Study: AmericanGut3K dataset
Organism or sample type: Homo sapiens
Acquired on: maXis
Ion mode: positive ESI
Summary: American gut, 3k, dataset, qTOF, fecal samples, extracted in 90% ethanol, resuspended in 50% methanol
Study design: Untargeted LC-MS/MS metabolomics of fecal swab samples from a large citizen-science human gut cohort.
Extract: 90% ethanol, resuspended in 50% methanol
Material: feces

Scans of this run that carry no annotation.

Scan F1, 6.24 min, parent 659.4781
89.0609/5  133.0870/7  177.1134/3  227.2024/100  228.2057/14  641.4482/13  642.4514/5  659.4785/22

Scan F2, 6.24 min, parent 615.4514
89.0610/5  133.0874/5  227.2024/100  228.2059/15  597.4214/11  598.4254/4  615.4523/12

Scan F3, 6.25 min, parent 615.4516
89.0608/5  133.0872/5  227.2023/100  228.2057/14  597.4218/16  598.4233/5  615.4512/17

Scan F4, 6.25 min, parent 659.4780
89.0609/5  133.0874/6  227.2023/100  228.2055/14  641.4482/9  642.4520/3  659.4769/15

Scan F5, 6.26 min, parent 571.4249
89.0609/4  133.0872/4  227.2024/100  228.2057/15  553.3957/12  554.3997/4  571.4255/9

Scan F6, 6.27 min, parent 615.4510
89.0609/4  133.0871/5  227.2021/100  228.2056/14  597.4213/16  598.4254/5  615.4512/18

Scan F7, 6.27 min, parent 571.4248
89.0608/4  133.0869/4  227.2021/100  228.2054/15  553.3955/15  554.3990/5  571.4248/10

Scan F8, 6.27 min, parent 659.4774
89.0610/5  133.0871/6  227.2021/100  228.2056/16  641.4484/9  659.4781/16

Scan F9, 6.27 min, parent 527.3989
89.0609/3  133.0869/3  227.2023/100  228.2059/15  509.3702/16  510.3731/4  527.3989/5

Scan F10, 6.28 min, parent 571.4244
89.0608/4  133.0872/4  227.2021/100  228.2051/14  553.3954/19  554.3987/6  571.4248/12

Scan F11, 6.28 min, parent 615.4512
89.0610/4  133.0873/5  227.2022/100  228.2053/16  597.4210/11  598.4246/5  615.4514/12

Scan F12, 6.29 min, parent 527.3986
133.0874/3  227.2021/100  228.2053/16  509.3693/15  510.3730/4  527.3987/5

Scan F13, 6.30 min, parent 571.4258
89.0608/4  133.0876/4  227.2021/100  228.2053/15  553.3949/14  554.3992/5  571.4241/9

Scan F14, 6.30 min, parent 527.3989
89.0610/3  133.0869/3  227.2022/100  228.2054/15  509.3698/14  510.3720/5  527.3971/5

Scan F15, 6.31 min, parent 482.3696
227.2020/100  228.2056/16  465.3439/13  466.3465/4  482.3696/8

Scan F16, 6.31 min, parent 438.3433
227.2021/100  228.2058/15  421.3176/12

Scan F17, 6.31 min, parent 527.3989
89.0606/3  133.0872/4  227.2023/100  228.2055/15  509.3691/15  510.3731/5  527.3990/5

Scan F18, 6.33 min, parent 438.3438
227.2018/100  228.2050/16  421.3172/11

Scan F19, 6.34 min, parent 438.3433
227.2018/100  228.2056/15  421.3158/13

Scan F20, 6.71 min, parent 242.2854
83.0842/1  85.0845/1  85.1017/3  86.1061/1  187.1516/1  207.9493/1  242.2858/100

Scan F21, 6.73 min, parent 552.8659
89.0619/17  133.0886/12  227.1997/13  231.2126/10  255.2343/100  256.2356/24  493.2824/15  541.8787/8  551.3170/11  552.8620/10

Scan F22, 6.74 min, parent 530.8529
89.0598/20  95.0870/5  131.0685/4  133.0892/12  211.2068/6  243.1491/4  255.2339/100  256.2348/21  529.3349/14  530.8490/9

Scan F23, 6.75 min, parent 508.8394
89.0612/18  133.0862/5  177.1105/4  211.2120/3  255.2334/100  256.2383/22  500.3253/6  500.8330/3  506.3391/3  507.2929/11

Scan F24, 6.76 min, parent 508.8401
89.0615/10  133.0869/12  177.1129/8  211.2057/6  255.2335/100  256.2365/26  500.3217/3  507.2930/5  508.8362/3

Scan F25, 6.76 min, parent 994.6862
89.0604/9  133.0847/7  177.1110/4  255.2334/100  256.2367/16  994.6868/39

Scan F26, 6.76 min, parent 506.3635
89.0614/7  133.0862/12  211.2046/9  255.2331/100  256.2376/18  257.2342/4  377.2171/4  387.2487/3

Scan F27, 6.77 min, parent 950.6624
89.0609/7  133.0859/9  177.1132/5  255.2334/100  256.2365/16  950.6608/74

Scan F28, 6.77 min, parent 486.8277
89.0602/10  109.1022/4  133.0884/8  177.1129/4  211.2088/4  255.2327/100  256.2384/20  478.3179/4  485.3096/5

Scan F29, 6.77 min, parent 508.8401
89.0600/10  133.0877/7  177.1132/4  227.2027/17  228.2075/5  255.2327/100  256.2363/13  500.3304/5  507.2971/6  508.8391/5

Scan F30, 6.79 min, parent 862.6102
89.0610/6  133.0872/8  177.1124/3  255.2334/100  256.2375/17  862.6094/43

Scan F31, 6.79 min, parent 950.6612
89.0606/8  133.0874/8  177.1128/4  255.2333/100  256.2362/15  950.6634/38

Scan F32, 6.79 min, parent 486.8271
89.0613/4  95.0874/4  210.1213/3  211.2065/5  233.2289/4  255.2333/100  256.2362/22  478.3153/3  478.8145/4  485.3091/7

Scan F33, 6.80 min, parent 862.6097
89.0605/5  133.0870/9  177.1138/3  255.2333/100  256.2367/17  845.5854/4  862.6099/77

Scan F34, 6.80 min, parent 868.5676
255.2333/9  256.2373/8  257.2399/2  639.3546/2  864.6147/7  865.6138/3  868.5685/100

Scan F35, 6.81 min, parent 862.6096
89.0607/6  133.0868/7  177.1133/3  255.2332/100  256.2365/15  862.6088/40

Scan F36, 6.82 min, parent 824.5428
133.0869/1  255.2344/8  256.2371/7  257.2402/3  595.3271/3  596.3333/1  820.5911/5  821.5936/3  824.5429/100

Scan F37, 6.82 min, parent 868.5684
89.0609/1  255.2341/11  256.2365/7  257.2392/3  639.3550/2  864.6192/6  865.6198/4  868.5686/100

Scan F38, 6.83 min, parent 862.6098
89.0608/6  133.0873/7  177.1141/5  255.2336/100  256.2364/16  862.6099/44

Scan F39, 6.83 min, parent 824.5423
133.0875/1  255.2342/8  256.2371/6  257.2413/3  595.3306/2  820.5892/5  821.5934/3  824.5425/100

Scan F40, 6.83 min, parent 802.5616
89.0608/5  133.0875/8  177.1134/4  255.2334/100  256.2369/17  802.5647/6

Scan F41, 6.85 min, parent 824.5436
89.0613/1  255.2330/8  256.2372/7  257.2381/3  595.3297/2  820.5894/6  821.5905/2  824.5425/100

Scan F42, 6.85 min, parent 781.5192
779.5131/100  781.5211/11

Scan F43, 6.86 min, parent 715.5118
89.0609/6  133.0871/7  177.1136/5  255.2333/100  256.2364/19  713.5058/15

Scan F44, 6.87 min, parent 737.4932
735.4871/100  737.4939/11

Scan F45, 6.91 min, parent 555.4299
89.0609/3  133.0871/3  255.2336/100  256.2369/18  537.3995/14  538.4019/5  555.4313/6

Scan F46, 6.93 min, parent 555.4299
133.0870/3  255.2334/100  256.2367/17  537.4007/13  538.4032/5  555.4294/6

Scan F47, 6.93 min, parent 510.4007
227.2012/4  255.2334/100  256.2356/19  493.3750/14  494.3795/4  510.4011/8

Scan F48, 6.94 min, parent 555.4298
255.2336/100  256.2364/17  537.4006/14  538.4036/4  555.4299/5

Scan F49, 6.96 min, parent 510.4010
255.2333/100  256.2363/18  493.3740/21  494.3766/6  510.4003/15

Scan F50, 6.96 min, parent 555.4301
133.0871/3  255.2333/100  256.2370/16  537.4006/14  538.4032/6  555.4308/6

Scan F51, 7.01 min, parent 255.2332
81.0722/1  87.9416/1  88.0759/1  95.0878/1  100.0787/1  211.9296/1  226.9506/1  239.1480/2  255.2339/100

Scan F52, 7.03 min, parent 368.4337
81.0725/61  95.0852/100  138.1356/61  143.0875/67  147.1123/51  165.0832/33  172.0798/61  199.1658/55  285.1784/51  350.2707/53

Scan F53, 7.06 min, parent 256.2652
81.0689/1  83.0876/1  85.1024/1  102.0936/4  109.1050/1  116.1047/1  121.0673/1  165.9499/1  212.1510/2  256.2652/100

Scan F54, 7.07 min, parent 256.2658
79.0586/1  88.0752/2  102.0891/2  214.2547/1  215.2607/2  238.2318/2  239.0735/1  243.1464/1  254.1555/1  256.2643/100

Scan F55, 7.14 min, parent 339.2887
83.0848/48  95.0808/89  109.1048/48  124.1198/57  136.1219/51  167.1427/55  265.1522/71  311.1956/58  321.2756/100  337.2217/51

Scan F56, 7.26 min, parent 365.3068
95.0880/42  107.0884/83  135.1208/51  149.1319/44  151.0948/71  175.1529/58  213.1725/44  287.2819/57  307.0813/44  365.3079/100

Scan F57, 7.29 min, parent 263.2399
105.0732/9  109.1013/15  123.0806/10  123.1254/12  135.1269/13  149.1330/19  232.0303/11  245.2268/17  261.1300/10  263.2374/100

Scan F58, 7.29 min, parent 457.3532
133.0995/3  163.1144/5  165.0955/6  189.0893/3  307.2635/18  308.2663/3  354.3492/4  412.9177/3  441.3555/5  457.3477/100

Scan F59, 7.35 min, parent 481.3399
87.0437/3  89.0611/29  133.0881/23  177.1125/16  221.1423/6  239.2421/3  283.2641/100  284.2682/21  479.3326/18

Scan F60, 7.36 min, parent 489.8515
89.0616/11  95.0877/4  109.1008/3  133.0870/10  143.1104/3  177.1145/6  239.2365/6  283.2643/100  284.2694/13  488.2990/5
